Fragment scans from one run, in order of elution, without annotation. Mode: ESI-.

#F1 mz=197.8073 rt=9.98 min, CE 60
ions <- data.frame(peak_mz = c(61.9869, 97.9299, 99.9245, 160.0589, 162.8386),
  ab = c(100, 30, 22, 16, 62))

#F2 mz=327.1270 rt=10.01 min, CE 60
ions <- data.frame(peak_mz = c(58.9575, 99.9242, 116.9275, 117.9264, 222.0563),
  ab = c(11, 88, 100, 12, 14))

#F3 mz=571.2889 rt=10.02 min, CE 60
ions <- data.frame(peak_mz = c(61.9867, 68.9591, 78.9576, 98.0117, 148.0848, 396.9140, 551.3405),
  ab = c(7, 9, 100, 10, 9, 10, 11))

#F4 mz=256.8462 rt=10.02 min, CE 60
ions <- data.frame(peak_mz = c(61.9870, 99.9244, 100.9244, 116.9273, 151.0523, 154.0320, 206.9918),
  ab = c(8, 100, 8, 74, 5, 5, 5))

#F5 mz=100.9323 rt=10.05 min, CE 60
ions <- data.frame(peak_mz = c(99.9244, 100.9246, 100.9323, 100.9595),
  ab = c(100, 9, 7, 1))

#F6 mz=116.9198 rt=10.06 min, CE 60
ions <- data.frame(peak_mz = c(99.9244, 100.9245),
  ab = c(100, 15))

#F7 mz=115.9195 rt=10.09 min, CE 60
ions <- data.frame(peak_mz = c(99.9244, 100.9246, 115.9194),
  ab = c(100, 5, 13))

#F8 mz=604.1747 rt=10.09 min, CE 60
ions <- data.frame(peak_mz = c(61.9868, 100.8554, 125.8716, 256.7384, 295.3239, 501.5906),
  ab = c(100, 74, 83, 74, 83, 92))

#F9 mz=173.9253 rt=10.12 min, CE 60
ions <- data.frame(peak_mz = c(54.9327, 61.9870, 99.9244, 116.9274, 129.9975),
  ab = c(6, 13, 100, 14, 6))

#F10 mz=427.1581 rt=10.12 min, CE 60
ions <- data.frame(peak_mz = c(99.9244, 100.9323, 115.9195, 116.9273),
  ab = c(100, 6, 39, 38))

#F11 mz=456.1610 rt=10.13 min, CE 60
ions <- data.frame(peak_mz = c(61.9077, 63.9986, 68.0245, 82.8936, 99.9243, 337.7819, 358.9516, 386.0727, 396.8488),
  ab = c(11, 10, 12, 13, 100, 15, 13, 13, 14))

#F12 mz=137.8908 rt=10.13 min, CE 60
ions <- data.frame(peak_mz = c(76.9201, 79.9519, 90.9254, 93.0333, 94.0362, 99.9244, 100.9245, 101.9229, 137.8906),
  ab = c(5, 5, 4, 39, 6, 100, 31, 10, 9))

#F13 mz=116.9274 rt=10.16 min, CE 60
ions <- data.frame(peak_mz = c(99.9244, 100.9245, 116.9271),
  ab = c(100, 12, 10))

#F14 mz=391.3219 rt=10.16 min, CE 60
ions <- data.frame(peak_mz = c(60.0482, 61.1619, 61.3697, 68.8277, 74.3936, 74.6763, 75.6172, 81.0331, 92.3433, 97.1686, 99.0990, 103.7170, 122.5490),
  ab = c(40, 39, 45, 40, 46, 46, 49, 47, 100, 45, 46, 42, 49))

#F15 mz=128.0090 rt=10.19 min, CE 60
ions <- data.frame(peak_mz = c(52.4996, 60.4015, 61.4387, 68.7124, 80.5852, 92.3408, 92.3458, 99.0025, 99.3323, 101.5953),
  ab = c(40, 41, 35, 37, 40, 100, 96, 44, 45, 44))

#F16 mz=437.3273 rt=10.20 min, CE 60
ions <- data.frame(peak_mz = c(61.9869, 94.8895, 99.9249, 159.9741, 373.9232),
  ab = c(68, 55, 100, 61, 57))

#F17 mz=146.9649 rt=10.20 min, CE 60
ions <- data.frame(peak_mz = c(61.9870),
  ab = c(100))

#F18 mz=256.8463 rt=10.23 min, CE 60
ions <- data.frame(peak_mz = c(99.9244, 116.9272),
  ab = c(100, 66))

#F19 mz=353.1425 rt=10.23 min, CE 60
ions <- data.frame(peak_mz = c(68.8401, 75.5398, 77.2302, 81.5154, 92.3427, 99.9244, 115.9193, 116.9273, 132.4975),
  ab = c(5, 5, 5, 5, 9, 100, 25, 92, 6))

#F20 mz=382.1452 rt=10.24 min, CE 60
ions <- data.frame(peak_mz = c(84.0389, 99.9242, 124.8388, 268.2665),
  ab = c(9, 100, 9, 10))

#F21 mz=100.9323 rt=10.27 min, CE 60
ions <- data.frame(peak_mz = c(99.9244, 100.9246, 100.9322, 100.9596),
  ab = c(100, 9, 8, 1))

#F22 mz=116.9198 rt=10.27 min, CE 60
ions <- data.frame(peak_mz = c(99.9244, 100.9245),
  ab = c(100, 15))

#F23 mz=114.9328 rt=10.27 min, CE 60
ions <- data.frame(peak_mz = c(97.9299, 99.9244),
  ab = c(7, 100))

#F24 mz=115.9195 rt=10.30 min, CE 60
ions <- data.frame(peak_mz = c(99.9244, 100.9246, 115.9194),
  ab = c(100, 5, 14))

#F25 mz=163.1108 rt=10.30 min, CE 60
ions <- data.frame(peak_mz = c(61.9870, 89.9244, 100.9240, 109.8507, 116.9196),
  ab = c(100, 21, 18, 13, 21))

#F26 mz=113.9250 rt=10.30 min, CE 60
ions <- data.frame(peak_mz = c(97.9300, 113.9250),
  ab = c(100, 14))

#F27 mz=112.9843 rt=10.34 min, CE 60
ions <- data.frame(peak_mz = c(97.9300),
  ab = c(100))

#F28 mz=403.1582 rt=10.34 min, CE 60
ions <- data.frame(peak_mz = c(99.9244, 100.9246, 100.9321, 115.9194, 116.9272),
  ab = c(100, 6, 5, 15, 42))

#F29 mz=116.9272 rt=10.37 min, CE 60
ions <- data.frame(peak_mz = c(99.9244, 100.9245, 116.9272),
  ab = c(100, 13, 11))

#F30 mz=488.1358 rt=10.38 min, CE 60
ions <- data.frame(peak_mz = c(61.9869, 99.9244, 115.9194, 116.9274),
  ab = c(5, 100, 18, 37))

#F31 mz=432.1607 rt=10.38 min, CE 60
ions <- data.frame(peak_mz = c(57.7949, 62.1175, 92.3412, 98.6096, 99.9243, 116.9274, 130.7375, 178.2703, 313.7053),
  ab = c(14, 13, 54, 14, 100, 15, 15, 16, 17))

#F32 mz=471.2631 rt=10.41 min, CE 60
ions <- data.frame(peak_mz = c(61.9870, 75.0465, 79.9560, 82.9891, 82.9948, 96.9588, 152.0315),
  ab = c(10, 7, 94, 8, 10, 100, 8))

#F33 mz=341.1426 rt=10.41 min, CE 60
ions <- data.frame(peak_mz = c(99.9244, 100.9245, 100.9322, 115.9192, 116.9272, 117.9273),
  ab = c(91, 6, 8, 16, 100, 5))

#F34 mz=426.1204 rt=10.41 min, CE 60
ions <- data.frame(peak_mz = c(61.9869, 87.0435, 99.9244, 100.9319, 115.9197, 116.9273, 369.7700),
  ab = c(5, 21, 91, 5, 29, 100, 4))

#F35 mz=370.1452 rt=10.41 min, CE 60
ions <- data.frame(peak_mz = c(61.9869, 99.9244, 100.9248, 247.9941, 339.1298),
  ab = c(7, 100, 5, 5, 4))

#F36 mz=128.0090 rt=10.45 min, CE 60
ions <- data.frame(peak_mz = c(75.5628, 78.7755, 80.8103, 88.1639, 92.3410, 99.9245, 101.7716, 117.8004),
  ab = c(72, 74, 67, 63, 92, 100, 65, 63))

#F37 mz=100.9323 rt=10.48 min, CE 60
ions <- data.frame(peak_mz = c(99.9244, 100.9246, 100.9322, 100.9595),
  ab = c(100, 9, 8, 1))

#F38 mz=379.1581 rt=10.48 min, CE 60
ions <- data.frame(peak_mz = c(99.9244, 115.9194, 116.9272),
  ab = c(100, 19, 84))

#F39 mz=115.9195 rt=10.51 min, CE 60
ions <- data.frame(peak_mz = c(99.9244, 100.9245, 115.9194),
  ab = c(100, 5, 9))

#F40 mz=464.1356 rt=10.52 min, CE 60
ions <- data.frame(peak_mz = c(61.9869, 96.9586, 99.9244, 100.9322, 115.9197, 116.9272),
  ab = c(4, 11, 100, 5, 20, 90))

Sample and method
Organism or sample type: Rattus norvegicus
Mass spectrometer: Thermo Q Exactive Orbitrap
Sample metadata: material: feces; treatment: normal saline (control); health: healthy control; concentration: 0.90%; duration: 2 weeks; sample source: normal saline
Project: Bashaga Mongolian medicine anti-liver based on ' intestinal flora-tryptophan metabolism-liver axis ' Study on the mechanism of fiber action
